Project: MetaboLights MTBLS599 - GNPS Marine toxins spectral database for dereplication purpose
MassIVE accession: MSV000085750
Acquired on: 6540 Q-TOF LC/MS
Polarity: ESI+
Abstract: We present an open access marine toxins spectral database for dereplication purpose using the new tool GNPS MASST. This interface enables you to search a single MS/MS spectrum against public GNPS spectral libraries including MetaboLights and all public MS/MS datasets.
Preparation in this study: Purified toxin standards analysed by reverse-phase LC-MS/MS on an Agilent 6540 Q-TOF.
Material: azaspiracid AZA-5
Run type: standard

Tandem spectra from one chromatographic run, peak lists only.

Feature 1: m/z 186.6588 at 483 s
strong (>30%): 60.0443 62.9285 64.9268 67.0541 69.0694 71.0849 81.0695 89.0589 95.0850
medium (5-30%): 83.0852

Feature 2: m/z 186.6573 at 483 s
strong (>30%): 60.0439 62.9286 64.9266 67.0536 69.0695 71.0854 81.0693 83.0850 89.0592 95.0849

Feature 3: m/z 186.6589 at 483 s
strong (>30%): 60.0442 62.9286 64.9267 67.0538 69.0699 71.0850 81.0691 89.0593 95.0847
medium (5-30%): 83.0848

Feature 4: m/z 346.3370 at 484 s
strong (>30%): 60.0442 62.9284 64.9268 67.0536 69.0696 71.0850 81.0693 89.0596 95.0849
medium (5-30%): 91.0535

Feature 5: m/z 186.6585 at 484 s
strong (>30%): 60.0443 62.9287 64.9263 67.0538 69.0694 71.0851 81.0696 89.0593 95.0848 109.1007

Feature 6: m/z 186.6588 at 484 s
strong (>30%): 60.0441 62.9286 64.9268 67.0539 69.0694 71.0853 81.0695 83.0849 89.0593 95.0852

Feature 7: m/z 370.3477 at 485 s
strong (>30%): 60.0443 62.9285 64.9268 67.0536 69.0694 71.0848 81.0691 83.0846 89.0593 95.0847

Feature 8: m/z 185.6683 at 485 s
strong (>30%): 60.0441 62.9288 64.9268 67.0535 71.0850 81.0694 83.0849 89.0592 95.0850
medium (5-30%): 69.0695

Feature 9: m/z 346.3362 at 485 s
strong (>30%): 60.0443 62.9286 64.9265 67.0536 69.0697 71.0852 81.0698 89.0593 95.0851
medium (5-30%): 91.0540

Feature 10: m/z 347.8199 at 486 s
strong (>30%): 60.0441 62.9285 64.9269 67.0536 69.0695 71.0853 81.0692 89.0594 93.0691 95.0849

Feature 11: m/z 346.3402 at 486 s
strong (>30%): 62.9285 64.9269 67.0541 69.0696 70.0646 71.0853 81.0694 89.0590 95.0849
medium (5-30%): 60.0443

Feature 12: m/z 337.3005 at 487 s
strong (>30%): 62.9228 64.9205 67.0476 69.0630 71.0786 81.0618 89.0509 91.0451 95.0759 109.0896

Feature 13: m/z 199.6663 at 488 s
strong (>30%): 62.9286 64.9263 67.0539 69.0698 70.0654 71.0857 81.0696 89.0594 95.0852
medium (5-30%): 109.1002

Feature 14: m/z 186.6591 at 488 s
strong (>30%): 62.9287 64.9265 67.0537 69.0695 71.0851 81.0695 89.0592 95.0845
medium (5-30%): 70.0656 83.0851

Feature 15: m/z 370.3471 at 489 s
strong (>30%): 62.9287 64.9266 67.0538 69.0694 71.0851 81.0695 83.0852 89.0591 95.0851
medium (5-30%): 70.0651

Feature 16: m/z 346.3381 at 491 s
strong (>30%): 62.9286 64.9269 67.0537 69.0697 71.0852 81.0692 89.0595 95.0849
medium (5-30%): 77.0380 109.1001

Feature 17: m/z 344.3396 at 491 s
strong (>30%): 62.9287 64.9265 67.0537 69.0697 71.0851 81.0696 89.0595 95.0848 109.1000
medium (5-30%): 83.0847

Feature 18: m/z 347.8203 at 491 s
strong (>30%): 62.9287 64.9270 67.0542 69.0695 71.0847 81.0695 83.0849 89.0590 95.0849
medium (5-30%): 79.0538

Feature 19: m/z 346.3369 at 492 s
strong (>30%): 62.9286 64.9266 67.0536 69.0695 71.0849 81.0692 89.0592 93.0693 95.0854
medium (5-30%): 70.0652

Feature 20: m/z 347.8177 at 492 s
strong (>30%): 62.9287 64.9269 67.0538 69.0696 71.0852 79.0534 81.0694 89.0591 95.0845 109.1007

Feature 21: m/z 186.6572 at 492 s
strong (>30%): 62.9284 64.9270 67.0535 69.0695 71.0852 81.0695 89.0593 95.0849
medium (5-30%): 77.0377 91.0538

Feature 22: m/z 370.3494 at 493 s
strong (>30%): 62.9288 64.9267 67.0541 69.0695 71.0851 81.0692 83.0852 89.0593 95.0849
medium (5-30%): 70.0648

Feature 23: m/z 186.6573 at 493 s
strong (>30%): 62.9287 64.9267 67.0537 69.0700 71.0852 81.0693 89.0594 95.0848 109.1003
medium (5-30%): 83.0852

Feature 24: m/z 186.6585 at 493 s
strong (>30%): 62.9284 64.9271 67.0539 69.0700 71.0853 81.0692 89.0594 95.0851
medium (5-30%): 83.0846 109.0998

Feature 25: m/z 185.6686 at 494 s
strong (>30%): 62.9287 64.9273 67.0537 69.0695 71.0853 81.0691 83.0847 89.0593 95.0848
medium (5-30%): 79.0539

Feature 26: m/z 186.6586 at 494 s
strong (>30%): 62.9287 64.9267 67.0539 69.0691 71.0852 81.0692 89.0592 95.0851 109.1001
medium (5-30%): 83.0851

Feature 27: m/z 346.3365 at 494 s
strong (>30%): 62.9285 64.9268 67.0538 69.0696 71.0854 81.0697 83.0850 89.0593 95.0849
medium (5-30%): 70.0648

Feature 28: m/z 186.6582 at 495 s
strong (>30%): 62.9286 64.9268 67.0541 69.0694 71.0850 81.0697 83.0846 89.0595 95.0853
medium (5-30%): 93.0694

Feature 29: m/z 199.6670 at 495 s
strong (>30%): 62.9286 64.9265 67.0538 69.0695 71.0853 81.0689 83.0849 89.0592 95.0854
medium (5-30%): 91.0538

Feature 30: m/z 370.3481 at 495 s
strong (>30%): 62.9285 64.9267 67.0540 69.0698 71.0853 77.0382 81.0696 83.0848 89.0592 95.0857

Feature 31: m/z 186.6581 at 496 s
strong (>30%): 62.9286 64.9271 67.0539 69.0692 71.0852 81.0693 89.0592 95.0848
medium (5-30%): 79.0537 109.1003

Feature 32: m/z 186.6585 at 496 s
strong (>30%): 62.9287 64.9268 67.0536 69.0694 71.0852 81.0691 89.0593 95.0846
medium (5-30%): 79.0541 83.0851

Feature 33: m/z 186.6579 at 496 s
strong (>30%): 62.9286 64.9269 67.0537 69.0693 71.0851 81.0692 89.0594 95.0848
medium (5-30%): 83.0853 109.1001

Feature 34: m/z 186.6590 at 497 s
strong (>30%): 62.9286 64.9270 67.0538 69.0695 71.0851 81.0689 83.0847 89.0593 95.0848
medium (5-30%): 77.0387

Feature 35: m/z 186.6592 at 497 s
strong (>30%): 62.9288 64.9269 67.0537 69.0698 71.0851 81.0692 89.0592 95.0846 109.1006
medium (5-30%): 70.0647

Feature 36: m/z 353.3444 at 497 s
strong (>30%): 62.9286 64.9265 69.0694 71.0852 81.0694 83.0850 89.0592 95.0851
medium (5-30%): 67.0538 77.0381

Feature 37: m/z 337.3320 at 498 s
strong (>30%): 62.9285 64.9266 67.0540 69.0697 70.0647 71.0852 81.0694 83.0848 89.0592 95.0850

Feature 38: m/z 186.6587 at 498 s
strong (>30%): 62.9285 64.9267 67.0537 69.0691 71.0852 81.0692 89.0594 95.0850
medium (5-30%): 91.0540 109.1000

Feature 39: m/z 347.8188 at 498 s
strong (>30%): 62.9286 64.9263 67.0543 69.0693 71.0851 81.0696 89.0591 95.0849
medium (5-30%): 91.0535 109.1005

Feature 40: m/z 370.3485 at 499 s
strong (>30%): 62.9285 64.9270 67.0539 69.0695 71.0853 81.0696 89.0592 95.0849
medium (5-30%): 77.0379 109.1002

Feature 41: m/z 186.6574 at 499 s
strong (>30%): 62.9287 64.9271 67.0540 69.0692 71.0855 81.0690 83.0849 89.0589 95.0849
medium (5-30%): 70.0649

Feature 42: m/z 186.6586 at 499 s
strong (>30%): 62.9285 64.9266 67.0542 69.0695 71.0850 81.0696 83.0851 89.0593 95.0848
medium (5-30%): 70.0650

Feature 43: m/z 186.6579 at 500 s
strong (>30%): 62.9285 67.0541 69.0697 71.0847 81.0695 89.0594 95.0853
medium (5-30%): 64.9267 83.0851 93.0690

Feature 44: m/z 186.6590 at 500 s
strong (>30%): 62.9285 64.9267 67.0537 69.0694 71.0851 81.0690 89.0593 91.0537 95.0848
medium (5-30%): 83.0848

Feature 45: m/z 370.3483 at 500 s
strong (>30%): 62.9285 64.9267 67.0539 69.0693 71.0853 81.0693 89.0595 95.0849
medium (5-30%): 70.0654 91.0535

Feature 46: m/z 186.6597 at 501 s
strong (>30%): 62.9285 64.9268 67.0540 69.0695 71.0855 81.0696 83.0852 89.0591 95.0847
medium (5-30%): 91.0540

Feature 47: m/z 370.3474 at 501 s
strong (>30%): 62.9286 64.9264 69.0696 71.0852 81.0697 89.0595 95.0856
medium (5-30%): 67.0541 70.0648 109.1002

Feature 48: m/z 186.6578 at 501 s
strong (>30%): 62.9286 64.9270 67.0538 69.0698 71.0849 81.0692 83.0845 89.0593 95.0851
medium (5-30%): 73.0281

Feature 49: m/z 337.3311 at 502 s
strong (>30%): 62.9287 64.9269 67.0536 69.0696 71.0851 81.0693 89.0593 95.0853
medium (5-30%): 83.0852 91.0531

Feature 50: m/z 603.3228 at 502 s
strong (>30%): 62.9286 64.9268 67.0538 69.0694 71.0849 81.0698 89.0594 95.0850
medium (5-30%): 70.0652 109.1003

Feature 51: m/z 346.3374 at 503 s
strong (>30%): 62.9287 64.9268 67.0542 69.0695 71.0853 81.0694 83.0848 89.0593 95.0848 109.1002

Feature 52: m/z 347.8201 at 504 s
strong (>30%): 62.9285 64.9267 67.0539 69.0695 71.0849 81.0694 83.0852 89.0594 91.0535 95.0848

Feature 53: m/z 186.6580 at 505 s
strong (>30%): 62.9285 64.9266 67.0538 69.0697 71.0848 81.0692 83.0852 89.0593 95.0850
medium (5-30%): 109.1007

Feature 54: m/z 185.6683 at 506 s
strong (>30%): 62.9287 64.9266 67.0537 69.0693 71.0850 81.0695 83.0850 89.0591 95.0854 109.0999

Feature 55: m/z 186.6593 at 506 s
strong (>30%): 62.9286 64.9268 67.0538 69.0695 71.0852 81.0697 83.0849 89.0595 95.0850 109.1002

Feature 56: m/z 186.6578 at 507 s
strong (>30%): 62.9286 64.9269 67.0538 69.0695 70.0650 71.0851 81.0692 89.0594 91.0532 95.0852

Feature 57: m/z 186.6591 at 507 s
strong (>30%): 62.9286 64.9268 67.0540 69.0694 71.0853 81.0692 89.0593 95.0848
medium (5-30%): 79.0540 83.0846

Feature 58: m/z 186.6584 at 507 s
strong (>30%): 62.9286 64.9271 67.0538 69.0695 71.0853 79.0540 81.0695 89.0592 95.0849 109.1003

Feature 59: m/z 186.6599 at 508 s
strong (>30%): 62.9286 64.9268 67.0537 69.0695 71.0851 81.0695 83.0855 89.0594 95.0847 109.1008

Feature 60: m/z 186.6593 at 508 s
strong (>30%): 62.9285 64.9266 67.0537 69.0692 70.0651 71.0848 81.0695 83.0852 89.0593 95.0847

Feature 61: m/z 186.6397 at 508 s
strong (>30%): 62.9225 64.9203 67.0470 69.0625 70.0580 71.0779 81.0615 89.0506 91.0447 95.0751

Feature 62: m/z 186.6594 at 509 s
strong (>30%): 62.9287 64.9272 67.0538 69.0696 70.0653 71.0851 81.0695 89.0593 95.0844
medium (5-30%): 91.0538

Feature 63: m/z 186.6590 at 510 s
strong (>30%): 62.9287 64.9265 67.0538 69.0694 71.0855 81.0691 83.0850 89.0594 95.0848
medium (5-30%): 133.0848

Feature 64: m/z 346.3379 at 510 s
strong (>30%): 62.9285 64.9270 67.0539 69.0691 71.0853 81.0693 83.0851 89.0595 95.0853
medium (5-30%): 70.0649

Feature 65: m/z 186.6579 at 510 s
strong (>30%): 62.9287 64.9268 67.0540 69.0697 71.0852 81.0697 89.0594 95.0848
medium (5-30%): 70.0653 109.1005

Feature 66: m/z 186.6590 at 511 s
strong (>30%): 62.9286 64.9271 67.0541 69.0697 71.0853 81.0695 89.0590 95.0852
medium (5-30%): 79.0540 83.0847

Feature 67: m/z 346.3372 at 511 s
strong (>30%): 62.9284 64.9267 67.0536 69.0696 71.0854 81.0698 89.0594 95.0850
medium (5-30%): 70.0653 83.0848

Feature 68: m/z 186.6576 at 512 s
strong (>30%): 62.9286 64.9269 67.0540 69.0692 70.0649 71.0849 81.0695 89.0594 95.0848
medium (5-30%): 83.0851

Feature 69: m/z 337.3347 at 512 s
strong (>30%): 62.9284 64.9268 67.0534 69.0693 71.0851 81.0693 83.0851 89.0592 95.0848
medium (5-30%): 149.0223

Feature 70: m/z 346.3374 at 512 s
strong (>30%): 62.9285 64.9270 67.0535 69.0695 71.0852 81.0691 89.0591 95.0847
medium (5-30%): 83.0849 109.1004

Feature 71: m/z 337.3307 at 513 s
strong (>30%): 62.9287 64.9267 67.0540 69.0700 71.0849 81.0691 89.0591 95.0848
medium (5-30%): 77.0382 149.0224

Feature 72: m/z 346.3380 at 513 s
strong (>30%): 62.9286 64.9268 67.0540 69.0695 71.0852 81.0695 83.0847 89.0591 95.0847
medium (5-30%): 79.0539

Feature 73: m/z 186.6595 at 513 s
strong (>30%): 62.9287 64.9267 67.0539 69.0692 71.0854 81.0691 89.0594 95.0848 109.1004
medium (5-30%): 149.0230

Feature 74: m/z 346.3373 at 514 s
strong (>30%): 62.9287 64.9267 67.0537 69.0694 71.0849 81.0693 89.0592 95.0854
medium (5-30%): 77.0384 83.0850

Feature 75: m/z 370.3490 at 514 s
strong (>30%): 62.9287 64.9267 67.0537 69.0697 71.0856 81.0697 83.0849 89.0593 95.0853
medium (5-30%): 70.0646

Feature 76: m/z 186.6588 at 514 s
strong (>30%): 62.9284 64.9268 67.0540 69.0692 71.0849 81.0696 83.0848 89.0594 95.0849
medium (5-30%): 109.1008

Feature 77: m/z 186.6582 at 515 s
strong (>30%): 62.9287 64.9265 67.0539 69.0694 71.0849 81.0693 89.0590 95.0849
medium (5-30%): 70.0650 133.0858

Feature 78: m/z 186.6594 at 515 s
strong (>30%): 62.9287 64.9266 67.0538 69.0693 71.0851 81.0695 87.0438 89.0594 91.0541 95.0849

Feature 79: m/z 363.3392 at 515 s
strong (>30%): 62.9284 64.9269 67.0538 69.0697 71.0849 81.0695 89.0593 95.0847
medium (5-30%): 83.0848 109.1002

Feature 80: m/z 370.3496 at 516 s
strong (>30%): 62.9286 64.9267 67.0537 69.0697 71.0848 81.0696 89.0595 95.0849
medium (5-30%): 77.0379 83.0851

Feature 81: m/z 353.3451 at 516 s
strong (>30%): 62.9286 64.9266 67.0538 69.0692 71.0851 81.0693 89.0594
medium (5-30%): 70.0651 91.0539 95.0851

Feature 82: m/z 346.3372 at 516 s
strong (>30%): 62.9285 64.9268 67.0538 69.0694 71.0853 81.0694 89.0593 95.0844
medium (5-30%): 70.0647 83.0854

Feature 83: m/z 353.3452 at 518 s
strong (>30%): 62.9286 64.9266 67.0539 69.0697 71.0850 89.0594 95.0854
medium (5-30%): 60.0808 81.0695 109.1004

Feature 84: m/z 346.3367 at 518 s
strong (>30%): 62.9286 64.9266 67.0539 81.0695 89.0592 95.0845
medium (5-30%): 60.0805 69.0694 71.0849 83.0851

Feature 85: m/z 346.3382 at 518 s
strong (>30%): 62.9284 64.9267 67.0537 69.0697 71.0851 81.0696 89.0592 95.0848
medium (5-30%): 77.0380 91.0537

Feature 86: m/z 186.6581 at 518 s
strong (>30%): 62.9287 64.9265 67.0539 69.0697 71.0852 89.0592
medium (5-30%): 60.0802 81.0693 95.0851 109.1003

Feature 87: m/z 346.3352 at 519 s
strong (>30%): 62.9288 64.9269 67.0537 69.0695 71.0854 81.0687 83.0849 89.0592 95.0848
medium (5-30%): 60.0808

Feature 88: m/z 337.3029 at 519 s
strong (>30%): 62.9231 64.9210 67.0478 69.0630 81.0621 89.0510
medium (5-30%): 60.0753 71.0786 77.0312 95.0765

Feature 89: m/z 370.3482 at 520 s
strong (>30%): 60.0804 62.9287 64.9268 67.0539 89.0592
medium (5-30%): 69.0694 70.0646 71.0853 81.0694 95.0850

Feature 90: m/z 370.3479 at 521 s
strong (>30%): 60.0807 62.9287 64.9268 71.0848 89.0593
medium (5-30%): 67.0536 69.0696 81.0695 91.0539 95.0853

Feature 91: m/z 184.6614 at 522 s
strong (>30%): 60.0806 62.9285 64.9263 89.0594
medium (5-30%): 67.0535 70.0646 71.0849 77.0382 81.0695 95.0846

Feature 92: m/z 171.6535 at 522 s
strong (>30%): 60.0804 62.9286 64.9268 89.0593
medium (5-30%): 67.0543 69.0694 70.0647 71.0848 81.0692 95.0847

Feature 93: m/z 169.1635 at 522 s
strong (>30%): 60.0804 62.9288 64.9266 89.0594
medium (5-30%): 67.0541 69.0694 71.0855 77.0390 81.0695 95.0850

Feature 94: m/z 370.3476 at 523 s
strong (>30%): 60.0807 62.9285 64.9267 89.0593
medium (5-30%): 67.0537 69.0694 71.0854 73.0281 81.0690 95.0851

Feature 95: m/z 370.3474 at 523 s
strong (>30%): 60.0805 62.9287 64.9266 89.0593
medium (5-30%): 67.0539 69.0696 71.0853 79.0539 81.0693 95.0845

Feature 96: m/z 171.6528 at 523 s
strong (>30%): 60.0803 62.9286 64.9266 89.0592
medium (5-30%): 67.0535 69.0693 71.0854 77.0384 81.0696 95.0848

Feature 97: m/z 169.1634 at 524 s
strong (>30%): 60.0802 62.9286 64.9270 89.0594
medium (5-30%): 67.0544 69.0697 71.0854 77.0379 81.0692 95.0850

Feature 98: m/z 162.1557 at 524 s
strong (>30%): 60.0806 62.9286 64.9269 89.0595
medium (5-30%): 67.0535 69.0692 70.0641 71.0852 77.0383 81.0692

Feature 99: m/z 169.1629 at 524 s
strong (>30%): 60.0805 62.9287 64.9267 89.0593
medium (5-30%): 67.0537 71.0851 77.0387 81.0696 87.0436 133.0857

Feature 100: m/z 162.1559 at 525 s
strong (>30%): 60.0804 62.9285 64.9269 89.0591
medium (5-30%): 67.0536 69.0693 71.0851 73.0275 77.0378 81.0691

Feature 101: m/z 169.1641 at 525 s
strong (>30%): 60.0803 62.9287 64.9267 89.0593
medium (5-30%): 67.0537 69.0695 71.0854 72.9367 77.0381 95.0846

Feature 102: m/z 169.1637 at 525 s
strong (>30%): 62.9287 64.9268 89.0589
medium (5-30%): 60.0806 67.0539 69.0695 71.0852 73.0276 77.0379 133.0850

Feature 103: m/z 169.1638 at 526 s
strong (>30%): 62.9285 64.9271 89.0592
medium (5-30%): 60.0805 67.0540 71.0848 72.9367 77.0388 81.0693 91.0535

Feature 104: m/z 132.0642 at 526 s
strong (>30%): 62.9286 64.9266 89.0597
medium (5-30%): 60.0803 67.0534 72.9367 73.0278 87.0437 91.0536 95.0841

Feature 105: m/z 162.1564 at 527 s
strong (>30%): 62.9286 64.9264 89.0591
medium (5-30%): 60.0806 67.0533 71.0848 72.9365 77.0384 87.0430 95.0850

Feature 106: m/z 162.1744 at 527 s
strong (>30%): 62.9287 64.9267 89.0590
medium (5-30%): 60.0804 69.0691 70.0652 72.9366 77.0379 87.0435 91.0539

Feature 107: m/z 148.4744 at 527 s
strong (>30%): 62.9286 64.9268 89.0593
medium (5-30%): 60.0805 71.9288 72.9364 73.0284 77.0385 87.0433 133.0847

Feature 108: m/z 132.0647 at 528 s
strong (>30%): 62.9288 64.9269 89.0592
medium (5-30%): 60.0805 67.0539 69.0691 72.9367 73.0283 77.0377 87.0439

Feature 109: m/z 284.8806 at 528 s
strong (>30%): 62.9286 64.9268 89.0590
medium (5-30%): 60.0804 71.0849 71.9291 72.9367 73.0285 87.0436 91.0533

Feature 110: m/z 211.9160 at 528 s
strong (>30%): 62.9286 64.9268 89.0591
medium (5-30%): 60.0803 70.0648 71.9284 72.9367 73.0279 87.0435 133.0858

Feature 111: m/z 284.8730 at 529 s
strong (>30%): 62.9230 64.9211 89.0515
medium (5-30%): 60.0745 71.9231 72.9304 73.0214 77.0313 87.0356 133.0727

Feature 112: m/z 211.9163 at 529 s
strong (>30%): 62.9286 64.9269 89.0592
medium (5-30%): 60.0807 67.0534 71.9286 72.9366 73.0279 87.0437 133.0850

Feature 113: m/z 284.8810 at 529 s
strong (>30%): 62.9287 64.9264 72.9367 89.0591
medium (5-30%): 60.0806 67.0536 73.0279 84.9595 91.0540 133.0852

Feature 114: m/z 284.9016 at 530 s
strong (>30%): 62.9287 64.9267 72.9365 89.0592
medium (5-30%): 60.0802 71.9288 73.0282 84.9593 87.0432 133.0849

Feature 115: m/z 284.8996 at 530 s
strong (>30%): 62.9286 64.9265 72.9367 89.0594
medium (5-30%): 67.0539 71.9287 73.0278 84.9591 87.0440 133.0853

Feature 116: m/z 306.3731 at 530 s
strong (>30%): 62.9287 64.9269 72.9367 89.0594
medium (5-30%): 73.0278 77.0383 84.9591 87.0439 91.0548 133.0854

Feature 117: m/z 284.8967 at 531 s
strong (>30%): 62.9288 64.9268 89.0593
medium (5-30%): 71.9290 72.9367 73.0278 77.0381 84.9592 87.0434 128.8712

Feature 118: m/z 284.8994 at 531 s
strong (>30%): 62.9284 64.9266 72.9365 89.0595
medium (5-30%): 60.0808 71.9287 73.0279 84.9591 87.0437 133.0851
